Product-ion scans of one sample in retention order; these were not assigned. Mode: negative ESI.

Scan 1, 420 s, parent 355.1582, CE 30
84.9386;22|99.9257;16|100.9335;30|116.9284;100|293.1584;12|311.1685;27|337.1480;4|355.1582;54

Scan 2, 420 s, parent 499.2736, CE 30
87.9456;2|120.9602;2|157.8297;2|158.9783;8|196.1191;2|226.9666;4|278.8215;2|283.2645;63|373.1755;2|406.1175;2|499.2738;100

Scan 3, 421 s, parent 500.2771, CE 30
148.8092;9|148.8206;12|148.8262;14|148.8324;40|148.8389;14|148.8444;11|148.8502;12|164.0406;8|165.0343;6|283.2642;15|284.2673;47|311.2950;10|335.3828;7|500.2776;100

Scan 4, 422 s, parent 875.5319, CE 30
76.0232;14|84.8866;15|107.9078;24|132.1519;20|136.8514;15|249.9492;16|310.0226;20|355.1767;20|378.3134;16|397.1862;18|567.3300;24|615.3555;70|648.8561;19|673.0455;16|875.5300;100

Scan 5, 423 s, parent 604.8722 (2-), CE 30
79.7312;10|85.1255;11|112.9854;74|125.6896;11|139.0436;10|173.4861;33|180.9729;46|248.9607;100|256.8934;9|410.2320;12|424.0647;12|559.8697;12|562.9787;11|633.0961;13|880.5035;13|908.9139;13|1136.8763;11

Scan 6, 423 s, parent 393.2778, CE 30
104.9537;100|112.0659;66|248.0238;61|275.2276;61

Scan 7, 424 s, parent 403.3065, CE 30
109.8783;53|112.9855;100|138.8241;54|189.9741;49|189.9845;61|270.2296;58|347.3804;56|373.1237;74

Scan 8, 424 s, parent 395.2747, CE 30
130.0872;49|146.9385;100|174.9557;49|190.9283;30|274.7277;18

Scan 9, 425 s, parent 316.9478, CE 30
112.9855;100

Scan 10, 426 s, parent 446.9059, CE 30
146.9610;4|174.9561;100|242.9439;7

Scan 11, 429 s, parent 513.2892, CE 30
79.9570;2|104.9538;14|112.9851;3|121.9594;2|173.9117;2|240.9292;4|291.9756;2|297.2801;49|367.1683;3|455.7172;2|513.2892;100

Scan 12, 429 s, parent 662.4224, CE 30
116.9283;15|123.0991;3|310.0171;4|313.7589;3|313.9961;3|319.1712;3|337.1841;9|381.1740;100|408.9985;3|409.0319;3|633.3684;4

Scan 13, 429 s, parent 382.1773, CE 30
84.9384;30|85.9385;19|99.9257;42|100.9258;15|100.9333;27|101.9335;15|105.1355;7|116.9285;100|117.9285;58|229.9776;7|320.1756;13|338.1875;41|364.1659;9|382.1761;94

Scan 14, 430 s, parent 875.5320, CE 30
79.0177;30|308.7318;33|339.6736;29|407.3070;31|537.2137;36|597.9575;37|615.3555;98|875.5289;100

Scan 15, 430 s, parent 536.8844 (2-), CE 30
78.3561;7|78.8330;7|79.8782;8|81.9005;7|82.6824;6|103.0155;7|112.9855;100|115.2333;8|121.5843;7|146.0898;7|148.8159;16|148.8225;17|148.8288;27|148.8365;30|148.8429;16|148.8495;17|173.4902;23|180.9731;49|182.3594;7|216.3891;8|239.7016;8|248.9601;49|263.6547;8|279.7973;10|290.9938;7

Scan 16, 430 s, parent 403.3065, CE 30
78.3578;32|93.8625;33|121.5806;43|150.4594;34|154.5365;33|173.4838;100|173.4926;54|232.5224;34

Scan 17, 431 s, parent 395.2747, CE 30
123.0218;25|131.0907;31|146.9384;100|174.9557;76|190.9281;59|234.2981;24|244.8507;25|358.8698;26

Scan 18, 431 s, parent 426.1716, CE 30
86.9647;7|99.9257;80|100.9335;100|116.9282;25|144.9231;29|319.1736;8|337.1847;15|356.2553;9|381.1740;48

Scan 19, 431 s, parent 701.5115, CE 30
75.0947;17|87.8940;16|127.0516;40|145.0618;37|164.0215;17|179.9171;18|187.1262;18|227.1871;19|279.2335;45|310.8734;19|387.3320;20|421.2720;48|462.3313;19|554.5386;19|636.9862;18|701.5131;100

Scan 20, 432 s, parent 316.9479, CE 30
112.9855;100

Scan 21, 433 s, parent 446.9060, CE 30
146.9609;5|174.9561;100|242.9440;8

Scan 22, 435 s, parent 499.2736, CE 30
77.9853;5|79.9569;6|83.0228;5|121.9688;5|148.9029;5|158.9782;19|185.0512;6|226.9668;6|279.9951;7|283.2643;72|499.2743;100

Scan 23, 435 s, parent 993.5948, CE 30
133.1223;9|137.9042;10|239.2414;11|250.8235;10|349.2373;17|395.2437;100|442.7130;11|449.2555;11|590.5366;11|624.4969;10|827.3907;10|886.0412;10|955.7111;13

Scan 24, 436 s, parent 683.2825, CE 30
179.8637;3|382.3513;3|479.3206;100|547.3078;10

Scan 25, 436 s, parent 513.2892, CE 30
102.9566;8|104.9501;7|104.9536;36|112.9851;9|137.0468;7|156.8949;9|157.1019;7|172.9411;9|210.8587;7|226.2599;7|240.9285;16|274.2834;7|297.2792;46|306.8689;10|325.9027;8|409.1804;10|432.0241;7|468.8737;8|513.2889;100

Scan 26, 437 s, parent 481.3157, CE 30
88.1144;3|96.9598;6|98.9556;8|234.9815;2|243.8139;2|264.9295;3|316.1083;3|409.3110;16|481.3218;100

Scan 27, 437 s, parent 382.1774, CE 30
82.0840;28|85.9383;31|90.8895;25|99.9254;46|100.9334;34|116.9282;100|117.9283;45|201.1758;25|254.7871;25|293.8363;26|338.1881;38|361.2643;24|382.1760;100

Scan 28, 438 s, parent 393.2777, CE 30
211.1730;74|285.0820;75|325.1870;100|346.9364;87

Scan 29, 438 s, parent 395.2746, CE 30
77.0902;26|79.8954;24|101.9088;21|102.9486;33|119.8933;25|146.9388;100|174.9558;67|190.9284;54|211.2453;20|314.8113;23

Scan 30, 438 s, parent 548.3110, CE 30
78.9710;4|132.8869;4|137.1431;3|165.9328;4|267.2366;4|345.8773;4|367.8693;4|480.3239;100|504.2684;4|540.3556;4

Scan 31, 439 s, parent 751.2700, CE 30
103.0137;4|103.0484;5|126.9839;4|168.9856;4|229.9705;5|380.1891;5|452.9060;5|468.7896;6|479.3206;100|512.4665;6|547.3088;14|626.2962;6

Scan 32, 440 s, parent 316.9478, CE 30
112.9855;100

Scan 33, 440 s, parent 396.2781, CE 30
79.0781;97|105.8484;94|136.0852;100|237.9992;96|296.8716;97

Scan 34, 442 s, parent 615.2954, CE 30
207.1860;3|226.0490;3|231.1893;3|240.9919;3|378.2217;3|410.7429;3|411.2067;4|479.3202;100

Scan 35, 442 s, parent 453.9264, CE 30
88.9290;7|112.9855;100|113.9889;36|181.8542;7|205.2189;7|330.4034;8

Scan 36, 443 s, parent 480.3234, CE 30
96.9600;12|116.0438;1|143.8374;1|164.9065;1|178.8250;1|275.9912;1|383.9798;1|449.3210;1|480.3236;100

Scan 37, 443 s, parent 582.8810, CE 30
80.9492;4|102.1167;4|130.1049;4|167.0218;5|174.9562;100|214.9116;4|242.9436;76|309.1562;4|335.9834;4|365.1796;4|374.7774;5|530.9409;4

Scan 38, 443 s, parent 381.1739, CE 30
99.9256;14|100.9334;30|116.9285;100|151.0714;15|181.9849;14|208.8319;15|337.1859;19|381.1737;40

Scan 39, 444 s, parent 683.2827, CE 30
75.9635;5|78.3966;5|92.4098;6|100.3556;5|120.2604;5|126.4338;6|139.5113;5|153.2253;5|173.4836;10|208.3563;5|479.3201;100|547.3095;11

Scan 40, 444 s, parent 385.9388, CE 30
112.9855;100|113.9889;40|143.8663;8|214.1639;8

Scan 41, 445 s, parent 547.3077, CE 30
479.2807;3|479.3203;100

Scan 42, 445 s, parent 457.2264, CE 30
99.9254;7|100.9336;100|109.9134;3|160.1341;3

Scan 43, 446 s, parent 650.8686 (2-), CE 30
79.5399;7|84.1441;7|115.4200;6|127.0248;6|140.1709;7|145.6299;7|149.0535;6|153.8532;8|157.9389;7|173.4870;23|174.9560;50|187.8575;7|242.9435;100|257.3937;7|268.5286;7|271.2703;8|310.9317;32|378.9193;10|407.0476;8|721.1213;8

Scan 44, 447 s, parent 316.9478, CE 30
112.9855;100

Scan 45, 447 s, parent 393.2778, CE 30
80.9250;85|86.8886;85|102.0673;84|215.1520;85|325.1844;100|343.0820;100

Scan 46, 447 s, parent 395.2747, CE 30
86.8652;30|112.9852;29|146.9381;100|174.9561;65|193.9539;26|324.9195;26

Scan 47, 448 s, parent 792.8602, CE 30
75.9758;9|112.9856;52|115.9654;12|123.9939;8|131.9972;9|149.1236;9|160.9627;11|162.0957;8|180.9728;16|200.1065;8|208.8944;10|231.0463;8|248.9608;100|300.3137;10|316.9478;14|581.2283;10|591.4688;9|594.2770;10

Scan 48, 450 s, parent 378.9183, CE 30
146.9612;17|174.9561;100

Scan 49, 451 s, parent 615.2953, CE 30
82.9806;5|91.8829;5|174.9558;6|288.0743;4|295.8617;5|351.9923;5|370.7490;5|407.4710;5|479.3203;100

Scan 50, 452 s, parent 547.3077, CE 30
96.9598;4|479.3203;100

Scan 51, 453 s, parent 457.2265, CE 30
99.9258;10|100.9335;100|138.5975;9|140.4682;10|157.7540;10|173.4869;26|416.4721;10|423.5487;10

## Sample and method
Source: Helicoverpa armigera
Acquired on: Thermo Fusion Tribrid Orbitrap
This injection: medium: artificial diet; material: whole larvae; treatment: artificial diet (control); method: negative mode; time: mid response (12-24 h); sample source: Mid
Study: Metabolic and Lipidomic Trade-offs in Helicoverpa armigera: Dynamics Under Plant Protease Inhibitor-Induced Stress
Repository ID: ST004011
